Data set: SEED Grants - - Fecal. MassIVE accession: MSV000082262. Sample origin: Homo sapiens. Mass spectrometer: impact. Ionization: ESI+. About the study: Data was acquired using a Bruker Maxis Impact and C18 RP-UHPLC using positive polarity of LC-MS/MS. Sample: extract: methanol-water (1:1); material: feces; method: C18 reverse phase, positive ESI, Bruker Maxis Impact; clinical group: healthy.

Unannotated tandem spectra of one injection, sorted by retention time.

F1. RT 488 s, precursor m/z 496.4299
strong (>30%): 441.220 493.343 494.576
medium (5-30%): 133.091 158.966 339.222 385.156 442.224 494.347 496.428

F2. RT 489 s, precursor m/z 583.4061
strong (>30%): 583.407
weak (<5%): 117.093 580.395

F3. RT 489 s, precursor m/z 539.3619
strong (>30%): 539.363
medium (5-30%): 497.294 516.357 516.861 537.328
weak (<5%): 87.046 441.218 498.292 499.307 517.365 536.320 536.419

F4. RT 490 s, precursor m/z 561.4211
strong (>30%): 559.427
medium (5-30%): 99.081 145.089 558.353 559.305
weak (<5%): 87.045 108.089 117.093 155.013 157.124 175.139 215.136 261.152 288.930 330.894 493.341 537.330 558.390

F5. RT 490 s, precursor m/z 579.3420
strong (>30%): 180.993 235.005 263.001
medium (5-30%): 152.998 199.004 216.995 219.010 237.058 244.991 264.004 319.064 393.140 449.204
weak (<5%): 117.094 145.007 162.982 181.996 188.998 191.016 236.007 245.993 275.071 281.011 291.069 293.123 320.070 337.076 337.112 347.133 375.128 576.395 576.421

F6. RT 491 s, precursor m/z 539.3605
strong (>30%): 539.361
medium (5-30%): 337.112 497.284 516.357 516.861 536.424 537.327 537.376
weak (<5%): 498.292 517.357 536.337

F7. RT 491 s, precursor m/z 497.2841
strong (>30%): 494.577 495.350 495.582 497.284
medium (5-30%): 155.015 158.967 177.131 261.117 277.220 385.155 441.219 442.223 494.343

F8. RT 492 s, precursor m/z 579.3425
strong (>30%): 180.993 235.005 263.000
medium (5-30%): 152.997 162.982 199.003 216.994 219.009 237.056 244.989 264.005 319.064 375.130 449.203
weak (<5%): 181.998 191.013 236.008 275.073 281.011 291.069 293.122 337.076 393.138

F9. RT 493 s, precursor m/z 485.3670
strong (>30%): 485.369
weak (<5%): 443.318 482.284 482.380 483.302 483.389

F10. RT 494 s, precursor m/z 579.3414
strong (>30%): 180.993 235.005 263.000
medium (5-30%): 152.998 162.982 199.003 216.994 219.009 237.057 244.989 264.004 319.065 449.202
weak (<5%): 145.008 181.998 191.014 236.007 265.006 281.012 291.069 293.120 337.074 375.130 393.138 576.402 577.396

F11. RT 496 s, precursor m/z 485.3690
strong (>30%): 485.369
weak (<5%): 443.310 482.282 482.347 483.377

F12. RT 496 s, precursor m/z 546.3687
strong (>30%): 546.370
medium (5-30%): 337.110 543.399
weak (<5%): 101.062 137.063 233.082 338.117 485.307 491.328 503.312 511.318 543.240 543.349 543.880 544.401

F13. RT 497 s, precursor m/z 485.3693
strong (>30%): 485.369
weak (<5%): 420.827 443.321 465.338 483.381

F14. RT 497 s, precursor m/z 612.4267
strong (>30%): 612.428
weak (<5%): 117.092 175.136 315.102 561.255 609.355 609.420 609.868 609.922 610.357 610.417

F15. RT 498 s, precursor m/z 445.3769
strong (>30%): 443.340
medium (5-30%): 95.089 147.122 149.100 165.093 233.084 389.182 425.351 427.363 442.332
weak (<5%): 105.071

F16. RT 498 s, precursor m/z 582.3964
strong (>30%): 582.397
medium (5-30%): 532.354
weak (<5%): 162.982 180.994 244.990 263.002 267.164 402.853 496.348 532.852 533.355 535.303 579.325 579.373 579.414 580.396

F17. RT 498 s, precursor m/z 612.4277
strong (>30%): 612.427
weak (<5%): 117.093 175.137 315.103 389.254 609.425 609.919 610.422

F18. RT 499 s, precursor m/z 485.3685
strong (>30%): 485.362
medium (5-30%): 483.321 483.368

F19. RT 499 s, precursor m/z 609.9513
strong (>30%): 117.093 175.136 186.127 313.206 389.258 417.243 447.303 505.354 563.395 607.431 608.400 608.431
medium (5-30%): 265.127 331.217 607.374

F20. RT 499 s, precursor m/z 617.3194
strong (>30%): 315.105 540.016 613.932 614.440 617.317
medium (5-30%): 179.071 259.040 269.140 275.035 331.098 351.970 389.178 393.981 413.987 415.977 455.996 476.002 477.999 543.244 558.029 561.253 612.931 613.428 614.929 615.457
weak (<5%): 167.072 195.066 316.106 329.967 331.963 333.118 351.150 457.993 515.258 541.018 562.254

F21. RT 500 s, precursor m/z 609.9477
strong (>30%): 117.093 175.137 233.179 447.301 505.340 607.428 608.423
medium (5-30%): 99.083 157.124 186.127 209.062 215.132 283.268 313.209 331.211 389.258 506.345 563.386

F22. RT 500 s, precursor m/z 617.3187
strong (>30%): 540.017 613.932 614.435 617.318
medium (5-30%): 179.071 259.038 269.141 275.034 315.102 331.098 389.177 393.979 415.979 455.996 476.003 477.999 543.250 558.028 561.256 613.431 614.931 615.451
weak (<5%): 167.070 195.065 289.947 316.110 331.958 333.113 333.956 351.149 390.180 413.985 487.177 515.244 562.256 612.924

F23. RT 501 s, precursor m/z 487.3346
strong (>30%): 485.362 487.340
medium (5-30%): 240.921 451.334 484.379
weak (<5%): 233.081

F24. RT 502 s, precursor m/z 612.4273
strong (>30%): 612.427
weak (<5%): 117.093 609.349 609.419

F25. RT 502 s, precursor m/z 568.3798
strong (>30%): 568.381
medium (5-30%): 545.382 545.879 565.396
weak (<5%): 90.979 145.088 158.967 251.129 283.269 505.300 527.279 546.888 565.355 565.897 566.349 566.399

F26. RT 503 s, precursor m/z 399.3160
strong (>30%): 137.063 399.316
medium (5-30%): 163.076 177.095 191.110 397.297
weak (<5%): 215.026 380.325

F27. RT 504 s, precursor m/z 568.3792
strong (>30%): 568.381
medium (5-30%): 545.376 545.881 565.392
weak (<5%): 90.979 133.089 226.959 300.298 505.304 546.378 565.348 565.892 566.350 566.417

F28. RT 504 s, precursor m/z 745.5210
strong (>30%): 745.523
weak (<5%): 184.076 310.287 311.295 337.111 357.287 365.142 429.278 609.302 742.453 742.486 743.432 743.533 743.926 743.987

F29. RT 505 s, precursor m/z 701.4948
strong (>30%): 701.494
weak (<5%): 226.956 306.284 309.284 310.289 337.115 365.141 698.414 698.445 698.492 699.446 699.499 699.953

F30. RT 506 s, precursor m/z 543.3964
strong (>30%): 543.397
medium (5-30%): 337.109 540.369 540.870 541.363 541.419
weak (<5%): 233.079 540.313
